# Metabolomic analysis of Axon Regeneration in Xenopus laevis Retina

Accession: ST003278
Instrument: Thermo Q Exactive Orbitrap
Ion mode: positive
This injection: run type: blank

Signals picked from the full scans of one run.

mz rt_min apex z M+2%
270.278 0.28 1.8e5 - -
590.424 0.28 1.8e5 1 -
255.156 0.28 1.8e5 - -
483.247 0.28 1.8e5 1 29
256.263 0.28 1.8e5 - -
279.100 0.28 1.7e5 - -
242.283 0.28 1.7e5 - -
405.052 0.28 1.7e5 1 38
315.177 0.28 1.6e5 - -
141.102 0.28 1.6e5 - -
111.092 0.28 1.6e5 - -
571.299 0.28 1.6e5 1 31
453.208 0.28 1.6e5 - -
597.338 0.28 1.6e5 1 -
348.325 0.28 1.6e5 - -
698.422 0.28 1.6e5 1 25
634.451 0.28 1.5e5 1 -
631.299 0.28 1.5e5 1 30
329.192 0.28 1.5e5 - -
296.294 0.28 1.5e5 - -
553.312 0.28 1.4e5 1 -
587.273 0.28 1.4e5 - -
231.120 0.28 1.4e5 - -
581.364 0.28 1.4e5 1 -
312.289 0.28 1.4e5 - -
481.260 0.28 1.4e5 - -
141.138 0.28 1.4e5 - -
366.291 0.28 1.4e5 - -
116.107 0.28 1.4e5 - -
104.992 0.28 1.3e5 - -
295.078 0.28 1.3e5 - -
347.182 0.28 1.3e5 - -
368.424 0.28 1.3e5 - -
158.153 0.28 1.3e5 - -
405.260 0.28 1.3e5 - -
425.286 0.28 1.3e5 - -
479.094 0.28 1.3e5 1 -
507.327 0.28 1.3e5 1 -
132.003 0.28 1.3e5 - -
153.138 0.28 1.2e5 - -
615.325 0.28 1.2e5 - -
509.286 0.28 1.1e5 - -
293.108 0.28 1.1e5 - -
270.315 0.28 1.1e5 - -
121.974 0.28 1.1e5 - -
303.140 0.28 1.1e5 - -
641.364 0.28 1.1e5 1 -
675.325 0.28 1.1e5 - -
625.390 0.28 1.1e5 - -
338.260 0.28 1.1e5 - -
283.174 0.28 1.1e5 - -
385.291 0.28 1.0e5 - -
389.249 0.28 1.0e5 - -
144.138 0.28 9.8e4 - -
319.283 0.28 9.8e4 - -
439.221 0.28 9.8e4 - -
302.283 0.28 9.7e4 - -
551.353 0.28 9.6e4 - -
373.218 0.28 9.3e4 - -
254.283 0.28 9.2e4 - -
259.114 0.28 9.1e4 - -
293.044 0.28 9.0e4 - -
228.232 0.28 9.0e4 - -
611.354 0.28 8.9e4 - -
329.171 0.28 8.9e4 - -
312.361 0.28 8.9e4 - -
391.192 0.28 8.8e4 - -
330.314 0.28 8.6e4 - -
463.301 0.28 8.5e4 - -
497.234 0.28 8.4e4 - -
107.967 0.28 8.4e4 - -
543.247 0.28 8.3e4 - -
213.109 0.28 8.3e4 - -
595.380 0.28 8.1e4 - -
389.256 0.28 8.1e4 - -
172.979 0.28 8.0e4 - -
457.276 0.28 7.9e4 - -
186.185 0.28 7.7e4 - -
201.109 0.28 7.6e4 - -
685.390 0.28 7.6e4 - -
184.045 0.28 7.4e4 - -
659.351 0.28 7.4e4 - -
399.307 0.28 7.2e4 - -
172.169 0.28 7.2e4 - -
272.294 0.28 7.0e4 - -
555.162 0.28 7.0e4 - -
403.081 0.28 6.9e4 - -
299.182 0.28 6.7e4 - -
132.102 0.28 6.7e4 - -
155.117 0.28 6.6e4 - -
148.993 0.28 6.5e4 - -
339.128 0.28 6.5e4 - -
80.948 0.28 6.5e4 - -
665.464 0.28 6.5e4 - -
639.405 0.28 6.4e4 - -
669.416 0.28 6.4e4 - -
719.351 0.28 6.4e4 - -
347.166 0.28 6.3e4 - -
703.377 0.28 6.3e4 - -
200.200 0.28 6.2e4 - -
122.096 0.28 6.2e4 - -
722.503 0.28 6.2e4 - -
280.299 0.28 6.1e4 - -
345.244 0.28 6.1e4 - -
567.328 0.28 6.0e4 - -
655.380 0.28 6.0e4 - -
223.153 0.28 5.9e4 - -
339.119 0.28 5.9e4 - -
240.966 0.28 5.9e4 - -
270.242 0.28 5.9e4 - -
752.513 0.28 5.8e4 - -
71.082 0.28 5.8e4 - -
285.289 0.28 5.8e4 - -
699.405 0.28 5.8e4 - -
571.120 0.28 5.7e4 - -
317.193 0.28 5.7e4 - -
589.269 0.28 5.7e4 - -
129.138 0.28 5.7e4 - -
116.143 0.28 5.6e4 - -
214.216 0.28 5.6e4 - -
299.058 0.28 5.6e4 - -
226.164 0.28 5.5e4 - -
541.260 0.28 5.4e4 - -
429.317 0.28 5.3e4 - -
443.333 0.28 5.2e4 - -
352.192 0.28 5.1e4 - -
342.211 0.28 5.1e4 - -
525.287 0.28 5.1e4 - -
355.114 0.28 5.1e4 - -
242.247 0.28 5.0e4 - -
763.378 0.28 4.9e4 - -
465.260 0.28 4.8e4 - -
286.064 0.28 4.6e4 - -
157.133 0.28 4.6e4 - -
547.402 0.28 4.6e4 - -
388.393 0.28 4.5e4 - -
131.063 0.28 4.4e4 - -
419.275 0.28 4.4e4 - -
230.247 0.28 4.4e4 - -
134.117 0.28 4.4e4 - -
69.773 0.28 4.4e4 - -
441.175 0.28 4.3e4 - -
119.118 0.28 4.3e4 - -
215.098 0.28 4.2e4 - -
587.115 0.28 4.2e4 - -
457.131 0.28 4.2e4 - -
499.221 0.28 4.1e4 - -
278.084 0.28 3.9e4 - -
340.393 0.28 3.9e4 - -
355.287 0.28 3.9e4 - -
178.122 0.28 3.8e4 - -
479.295 0.28 3.8e4 - -
286.309 0.28 3.8e4 - -
254.159 0.28 3.8e4 - -
226.951 0.28 3.7e4 - -
506.353 0.28 3.6e4 - -
550.627 0.28 3.5e4 - -
87.092 0.30 7.1e4 - -
97.040 0.38 1.2e5 - -
82.053 0.40 1.1e5 - -
88.112 0.42 3.1e5 - -
69.045 0.42 2.4e5 - -
105.111 0.42 2.1e5 - -
106.046 0.42 1.7e5 - -
102.055 0.42 1.7e5 - -
81.988 0.42 1.1e5 - -
389.250 0.42 7.5e4 - -
685.391 0.42 5.3e4 - -
611.354 0.42 5.3e4 - -
284.320 0.42 5.2e4 - -
538.342 0.42 4.9e4 - -
655.380 0.42 4.7e4 - -
460.310 0.42 4.2e4 - -
96.064 0.42 4.2e4 - -
589.270 0.42 4.0e4 - -
173.078 0.49 3.7e5 - -
146.980 0.49 2.9e5 - -
309.226 0.49 2.0e5 - -
141.102 0.49 1.3e5 - -
233.078 0.49 1.2e5 - -
90.977 0.49 1.1e5 - -
104.992 0.49 1.0e5 - -
218.107 0.49 1.0e5 - -
201.109 0.49 7.2e4 - -
153.138 0.49 6.3e4 - -
144.138 0.49 6.3e4 - -
213.109 0.49 6.1e4 - -
121.974 0.49 6.0e4 - -
172.169 0.49 5.4e4 - -
240.966 0.49 4.0e4 - -
189.052 0.49 3.7e4 - -
344.227 0.51 5.0e5 1 -
337.145 0.51 4.9e5 1 -
300.201 0.51 4.8e5 1 -
123.079 0.51 4.7e5 1 -
240.180 0.51 4.3e5 - -
277.077 0.51 4.3e5 1 -
318.291 0.51 4.1e5 - -
182.190 0.51 4.0e5 1 -
196.205 0.51 3.7e5 - -
